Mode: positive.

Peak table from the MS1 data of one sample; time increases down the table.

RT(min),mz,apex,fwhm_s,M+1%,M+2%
2.17,130.012,1.1e1,7,-,-
2.19,128.953,3.6e1,5,-,-
2.19,175.094,2.9e1,3,-,-
2.21,481.109,4.0e1,4,-,-
2.22,145.937,1.2e1,7,-,-
2.22,158.008,2.6e1,26,-,-
2.23,102.016,9.1e0,4,-,-
2.25,117.939,1.1e1,7,-,-
2.27,389.201,1.3e1,3,-,-
2.27,307.081,1.1e1,8,-,-
2.27,166.092,9.1e0,6,-,-
2.28,136.068,1.6e1,3,-,-
2.28,102.013,1.1e1,4,-,-
2.28,159.970,1.0e1,4,-,-
2.29,145.934,1.4e1,7,-,-
2.29,114.972,1.3e1,6,-,-
2.29,156.970,9.4e0,5,-,-
2.29,130.016,9.1e0,5,-,-
2.30,253.124,1.2e1,6,-,-
2.31,130.970,4.7e1,69,-,-
2.31,128.953,3.9e1,6,16,-
2.33,186.965,2.6e1,4,-,-
2.33,112.960,1.2e1,8,-,-
2.33,111.981,9.1e0,5,-,-
2.34,283.131,4.7e1,3,-,-
2.36,374.116,4.5e1,2,-,-
2.36,342.176,9.1e0,4,-,-
2.37,186.963,2.4e1,5,-,-
2.37,114.970,9.1e0,4,-,-
2.40,130.054,1.4e1,4,-,-
2.42,179.059,1.4e1,3,-,-
2.43,328.210,2.6e1,3,-,-
2.44,305.131,2.5e1,4,-,-
2.45,169.057,1.6e1,4,-,-
2.46,118.089,1.0e1,2,-,-
2.47,145.932,1.2e1,5,-,-
2.49,128.955,4.1e1,21,-,-
2.49,143.963,1.0e1,10,-,-
2.51,376.181,1.4e1,4,-,-
2.51,564.166,1.1e1,5,-,-
2.53,112.962,1.5e1,4,-,-
2.55,149.062,5.1e1,5,-,-
2.55,114.973,1.1e1,9,-,-
2.55,103.057,4.2e1,4,-,-
2.55,107.052,2.6e1,3,-,-
2.56,237.093,2.3e1,2,-,-
2.60,434.170,3.3e1,5,-,-
2.61,368.098,4.2e1,3,-,-
2.61,130.015,1.1e1,4,-,-
2.62,206.051,9.1e0,4,-,-
2.63,115.969,1.1e1,13,-,-
2.64,114.976,1.5e1,3,-,-
2.64,169.052,1.5e1,2,-,-
2.65,130.011,1.2e1,4,-,-
2.66,371.013,1.7e1,2,-,-
2.66,145.940,1.4e1,5,-,-
2.66,155.039,1.1e1,3,-,-
2.67,110.019,1.0e1,5,-,-
2.69,111.984,1.1e1,8,-,-
2.71,202.113,4.1e1,4,-,-
2.71,184.100,9.1e0,3,-,-
2.71,169.982,9.1e0,2,-,-
2.71,308.096,3.7e1,8,-,-
2.72,111.024,1.8e1,8,-,-
2.73,128.957,4.5e1,7,-,-
2.75,141.965,4.2e1,12,-,-
2.75,279.142,3.3e1,3,-,-
2.76,114.973,1.1e1,5,-,-
2.76,116.075,1.1e1,6,-,-
2.77,246.153,2.4e1,4,-,-
2.77,219.057,4.3e1,3,-,-
2.79,145.936,1.6e1,6,-,-
2.79,130.016,1.0e1,4,-,-
2.84,158.008,2.8e1,29,-,-
2.84,138.060,1.0e1,4,-,-
2.86,159.035,1.2e1,4,-,-
2.87,132.105,2.0e1,4,-,-
2.89,102.016,1.0e1,12,-,-
2.90,141.963,4.2e1,8,-,-
2.91,156.973,9.1e0,3,-,-
2.92,115.963,1.0e1,3,-,-
2.93,261.147,2.3e1,3,-,-
2.94,168.070,2.5e1,3,-,-
2.94,135.107,1.4e1,3,-,-
2.94,314.191,1.2e1,3,-,-
2.97,128.955,3.9e1,15,-,-
2.97,110.020,1.0e1,8,-,-
2.99,114.974,1.4e1,5,-,-
2.99,111.988,1.0e1,4,-,-
3.00,115.969,1.3e1,6,-,-
3.00,145.931,1.1e1,4,-,-
3.04,141.967,3.3e1,7,-,-
3.04,111.023,2.1e1,20,-,-
3.05,139.026,1.0e1,6,-,-
3.09,186.962,2.8e1,22,-,-
3.10,307.984,1.1e1,3,-,-
3.10,156.972,9.9e0,4,-,-
3.12,145.932,1.1e1,6,-,-
3.13,130.016,1.4e1,4,-,-
3.13,116.076,9.1e0,4,-,-
3.14,265.159,1.9e1,5,-,-
3.14,130.012,1.6e1,17,-,-
3.15,141.962,3.3e1,11,-,-
3.15,332.188,1.3e1,3,-,-
3.15,115.969,1.2e1,6,-,-
3.16,114.977,1.1e1,6,-,-
3.19,111.993,1.1e1,6,-,-
3.20,206.108,5.4e1,2,-,-
3.20,146.063,4.2e1,3,-,-
3.22,117.935,1.0e1,8,-,-
3.23,141.964,3.4e1,10,-,-
3.23,483.051,2.6e1,3,-,-
3.23,249.081,2.5e1,3,-,-
3.23,140.050,1.3e1,3,-,-
3.24,267.142,2.8e1,3,-,-
3.26,130.014,1.0e1,5,-,-
3.27,186.963,2.8e1,10,-,-
3.29,145.935,1.2e1,13,-,-
3.31,295.132,1.7e1,3,-,-
3.31,111.982,1.4e1,7,-,-
3.32,102.016,1.3e1,7,-,-
3.35,757.233,1.7e1,2,-,-
3.37,128.955,5.1e1,44,-,-
3.39,114.095,1.2e1,3,-,-
3.40,599.172,1.9e1,3,-,-
3.40,117.941,1.5e1,2,-,-
3.40,115.967,1.0e1,7,-,-
3.43,111.987,1.3e1,6,-,-
3.44,158.007,2.9e1,29,-,-
3.45,186.966,2.4e1,4,-,-
3.45,114.974,9.1e0,8,-,-
3.47,693.092,2.7e1,3,-,-
3.47,147.049,2.0e1,2,-,-
3.48,787.258,1.2e1,3,-,-
3.49,117.938,1.0e1,6,-,-
3.50,112.017,9.1e0,5,-,-
3.53,111.985,1.3e1,5,-,-
3.53,112.961,1.1e1,6,-,-
3.55,334.043,2.6e1,3,-,-
3.55,127.078,1.6e1,3,-,-
3.56,347.138,3.3e1,3,-,-
3.57,438.197,4.6e1,2,-,-
3.57,112.023,1.0e1,5,-,-
3.58,113.966,5.0e1,5,-,-
3.58,111.989,1.4e1,11,-,-
3.59,436.179,4.7e1,8,-,-
3.60,634.073,2.1e1,3,-,-
3.60,611.122,1.5e1,5,-,-
3.61,141.964,3.3e1,15,-,-
3.61,597.146,1.5e1,5,-,-
3.62,186.963,3.1e1,11,-,-
3.62,174.154,2.4e1,2,-,-
3.62,130.013,1.2e1,10,-,-
3.63,436.184,4.6e1,6,-,-
3.63,130.161,2.4e1,3,-,-
3.64,117.938,1.0e1,5,-,-
3.69,147.047,1.6e1,3,-,-
3.70,172.003,1.2e1,5,-,-
3.70,655.188,1.2e1,3,-,-
3.71,186.960,3.4e1,5,-,-
3.71,401.167,2.2e1,3,-,-
3.71,159.966,1.2e1,4,-,-
3.73,156.978,1.1e1,5,-,-
3.73,117.964,9.1e0,4,-,-
3.74,141.966,2.7e1,4,-,-
3.74,102.015,1.2e1,5,-,-
3.74,145.931,1.1e1,2,-,-
3.75,112.019,1.2e1,5,-,-
3.75,111.985,1.1e1,5,-,-
3.76,408.185,4.9e1,3,-,-
3.76,111.022,2.9e1,35,-,-
3.76,245.198,1.7e1,3,-,-
3.78,158.006,2.2e1,7,-,-
3.78,130.011,1.1e1,8,-,-
3.78,451.139,1.0e1,4,-,-
3.79,265.160,4.6e1,3,-,-
3.79,318.046,2.5e1,5,-,-
3.79,675.085,1.8e1,3,-,-
3.79,924.139,1.4e1,2,-,-
3.79,547.590,9.1e0,2,-,-
3.80,680.073,5.0e1,3,-,-
3.80,596.161,3.6e1,5,-,-
3.80,683.078,1.0e1,4,-,-
3.80,611.112,9.1e0,3,-,-
3.81,583.368,2.4e1,4,-,-
3.81,1183.288,2.3e1,3,-,-
3.81,112.960,1.2e1,3,-,-
3.81,318.210,1.2e1,3,-,-
3.81,629.147,1.1e1,6,-,-
3.82,114.970,1.3e1,4,-,-
3.82,159.117,9.1e0,3,-,-
3.83,130.973,3.9e1,8,-,-
3.83,111.023,2.7e1,3,-,-
3.83,141.965,2.6e1,4,-,-
3.84,186.963,3.4e1,17,-,-
3.86,634.069,2.8e1,3,-,-
3.86,111.020,2.3e1,7,-,-
3.87,189.133,1.2e1,4,-,-
3.88,587.144,2.6e1,3,-,-
3.88,548.153,2.4e1,3,-,-
